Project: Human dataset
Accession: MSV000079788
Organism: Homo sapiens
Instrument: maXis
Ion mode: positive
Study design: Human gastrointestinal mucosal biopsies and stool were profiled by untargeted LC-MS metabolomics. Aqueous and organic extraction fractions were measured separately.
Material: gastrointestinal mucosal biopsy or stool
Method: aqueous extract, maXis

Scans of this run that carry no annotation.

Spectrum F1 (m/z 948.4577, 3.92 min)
84.9299 | 116; 108.1381 | 115; 129.1013 | 147; 187.0708 | 155; 189.0883 | 153; 204.0885 | 141; 227.0645 | 581; 245.0771 | 237; 246.0743 | 116; 258.1053 | 222; 284.1087 | 151; 286.1051 | 145; 288.1136 | 318; 289.1117 | 122; 301.1503 | 144; 304.1132 | 142; 312.1360 | 191; 316.1125 | 999; 317.1116 | 451; 329.2001 | 115; 355.1625 | 116; 387.1482 | 848; 388.1539 | 165; 454.2553 | 119; 456.2894 | 121; 462.2691 | 147; 486.2162 | 127; 499.3304 | 138; 622.0172 | 200; 664.1349 | 119; 778.6170 | 115; 814.3664 | 190; 816.3646 | 119; 857.6874 | 125; 944.2193 | 116; 944.9487 | 161

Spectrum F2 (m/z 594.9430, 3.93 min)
116.0685 | 166; 120.0856 | 275; 121.0875 | 189; 129.1016 | 999; 130.0596 | 247; 136.0744 | 196; 139.0867 | 236; 159.0897 | 296; 186.0892 | 173; 197.1262 | 322; 201.0882 | 205; 209.0923 | 367; 216.0964 | 212; 217.1281 | 173; 226.1146 | 222; 228.1242 | 210; 229.1578 | 240; 231.1509 | 254; 240.1319 | 306; 244.1282 | 511; 245.1267 | 217; 312.6653 | 182; 344.1228 | 394; 383.1855 | 245; 389.2911 | 166; 391.1703 | 173; 397.7026 | 198; 401.2083 | 180; 410.1841 | 173; 425.1810 | 229; 499.2272 | 189; 519.2775 | 166; 520.2596 | 170; 525.2197 | 175; 531.3995 | 187; 533.1443 | 168

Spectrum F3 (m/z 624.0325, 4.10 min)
477.9888 | 48; 540.0059 | 114; 622.0281 | 999

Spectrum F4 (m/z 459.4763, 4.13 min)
110.0706 | 854; 111.0755 | 216; 120.0804 | 517; 129.1013 | 157; 130.0859 | 179; 131.0833 | 124; 136.0745 | 999; 137.0799 | 146; 147.1146 | 151; 166.0605 | 298; 174.0898 | 197; 192.0996 | 139; 195.0846 | 152; 198.0895 | 141; 201.1209 | 169; 207.1209 | 205; 212.1187 | 146; 216.0976 | 119; 225.0964 | 202; 235.1163 | 687; 237.1225 | 544; 238.1243 | 181; 246.1789 | 113; 257.1371 | 222; 264.1071 | 103; 265.1167 | 108; 283.1423 | 230; 285.1336 | 129; 353.1561 | 211; 364.1836 | 103; 382.1652 | 106; 400.1576 | 262; 401.1665 | 103; 418.6900 | 112; 441.1990 | 115; 443.2201 | 113

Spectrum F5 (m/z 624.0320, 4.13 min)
477.9875 | 49; 540.0046 | 101; 622.0280 | 999

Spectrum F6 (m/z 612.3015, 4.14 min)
110.0712 | 390; 120.0798 | 263; 130.0845 | 86; 136.0737 | 223; 147.1111 | 116; 159.0721 | 69; 166.0577 | 165; 174.0894 | 68; 192.1019 | 88; 195.0876 | 86; 201.1227 | 76; 207.1246 | 120; 235.1168 | 541; 237.1230 | 999; 238.1249 | 135; 246.1798 | 73; 257.1381 | 105; 258.1437 | 90; 265.1173 | 215; 266.1199 | 105; 283.1468 | 92; 285.1360 | 121; 321.1681 | 71; 344.1572 | 81; 364.1652 | 72; 382.1483 | 70; 382.1903 | 93; 400.1610 | 96; 463.2124 | 76; 490.2277 | 87; 497.2040 | 77; 524.2585 | 105; 525.2430 | 100; 589.3293 | 142; 590.3195 | 166; 590.3502 | 93

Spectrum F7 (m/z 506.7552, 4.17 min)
104.0688 | 142; 110.0681 | 212; 111.0612 | 159; 129.1005 | 999; 130.1033 | 241; 136.0739 | 189; 143.0469 | 144; 171.0735 | 161; 185.0903 | 229; 197.1253 | 169; 213.0850 | 284; 215.1369 | 233; 216.1328 | 227; 226.1161 | 266; 227.1115 | 175; 228.1346 | 169; 237.1070 | 150; 240.1325 | 293; 244.1293 | 317; 260.1923 | 187; 274.1599 | 150; 302.1310 | 144; 307.1365 | 198; 320.6618 | 146; 334.1983 | 140; 341.1831 | 181; 344.1291 | 163; 387.1962 | 173; 387.2634 | 159; 391.1965 | 247; 397.1549 | 140; 405.2044 | 243; 443.2220 | 144; 451.4894 | 165; 475.3141 | 198; 475.7592 | 161

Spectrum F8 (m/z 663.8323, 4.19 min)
104.0485 | 232; 112.0820 | 115; 129.1031 | 193; 132.1000 | 183; 136.0730 | 164; 157.1078 | 148; 158.0989 | 172; 158.1598 | 135; 159.0874 | 165; 203.1189 | 543; 207.1134 | 141; 215.1010 | 131; 229.1528 | 668; 230.1596 | 143; 231.1144 | 130; 235.1030 | 151; 239.1485 | 234; 297.1540 | 140; 350.1495 | 114; 371.1576 | 136; 372.1897 | 112; 376.1743 | 114; 420.0082 | 112; 436.2208 | 156; 468.2017 | 112; 509.1570 | 118; 530.1845 | 118; 549.7639 | 162; 554.7410 | 135; 578.8281 | 125; 588.9512 | 128; 602.0184 | 212; 604.3418 | 130; 618.2671 | 125; 622.0242 | 999; 654.8383 | 161

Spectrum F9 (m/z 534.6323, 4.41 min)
102.0745 | 162; 110.0719 | 234; 120.0823 | 219; 126.0675 | 164; 129.1028 | 999; 143.1102 | 177; 159.0900 | 247; 169.0976 | 153; 173.1271 | 530; 185.0933 | 198; 199.1025 | 609; 200.1396 | 209; 201.1226 | 483; 213.0905 | 160; 219.1477 | 230; 223.1036 | 168; 227.1055 | 326; 228.0979 | 198; 228.1346 | 219; 229.1125 | 202; 244.1320 | 217; 249.1225 | 175; 275.1687 | 290; 279.1468 | 151; 307.0843 | 147; 314.1743 | 166; 328.1948 | 196; 347.1602 | 164; 350.1118 | 241; 358.6727 | 168; 374.1712 | 264; 375.1767 | 179; 460.2318 | 170; 463.1979 | 170; 476.3058 | 166; 483.2891 | 153

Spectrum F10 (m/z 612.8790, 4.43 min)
110.0682 | 108; 120.0820 | 106; 129.1031 | 213; 155.0823 | 129; 173.1233 | 108; 183.1105 | 112; 186.0936 | 91; 187.1133 | 92; 187.1443 | 93; 213.0867 | 105; 215.1387 | 999; 216.1414 | 154; 217.1350 | 88; 227.1035 | 108; 228.1412 | 86; 235.0674 | 83; 240.1364 | 100; 242.1847 | 84; 282.1774 | 84; 286.1725 | 244; 300.1936 | 93; 303.1768 | 84; 310.1739 | 129; 311.1819 | 143; 328.1812 | 97; 329.1807 | 93; 391.2542 | 127; 417.1781 | 128; 449.2869 | 117; 456.2984 | 125; 459.7863 | 89; 482.2994 | 99; 492.3179 | 101; 529.2487 | 92; 587.3148 | 86; 602.3539 | 93

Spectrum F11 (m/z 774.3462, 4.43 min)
104.0566 | 132; 129.1116 | 186; 130.0464 | 297; 158.0440 | 322; 159.0997 | 147; 174.0612 | 153; 181.1103 | 159; 185.1231 | 153; 202.0822 | 132; 203.0635 | 182; 216.1461 | 134; 219.1384 | 134; 229.1187 | 217; 231.0628 | 411; 273.0686 | 456; 297.1567 | 136; 342.0898 | 161; 360.0998 | 142; 362.1080 | 132; 388.0970 | 999; 389.0998 | 297; 415.1815 | 165; 425.2286 | 165; 455.1670 | 173; 473.1833 | 326; 501.1838 | 838; 502.1859 | 388; 521.9177 | 132; 572.2142 | 770; 573.7969 | 147; 583.7606 | 134; 626.2548 | 213; 643.2523 | 175; 657.4532 | 165; 683.2316 | 132; 713.8806 | 155

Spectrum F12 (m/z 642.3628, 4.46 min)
110.0721 | 374; 120.0816 | 756; 127.0885 | 399; 129.0615 | 378; 129.1037 | 974; 171.1087 | 701; 181.0953 | 424; 187.1042 | 315; 198.1921 | 311; 200.1365 | 445; 201.1175 | 462; 201.1463 | 323; 210.1692 | 319; 211.1096 | 458; 226.1224 | 638; 228.1256 | 382; 229.1131 | 558; 238.1152 | 353; 240.1438 | 361; 287.1050 | 315; 298.1338 | 386; 316.1577 | 424; 325.1885 | 361; 342.1511 | 504; 347.1835 | 449; 353.1915 | 374; 361.7208 | 332; 379.1714 | 386; 400.1818 | 327; 407.2258 | 311; 412.2204 | 420; 453.2857 | 541; 546.2922 | 348; 547.3107 | 558; 570.6880 | 319; 602.0259 | 999
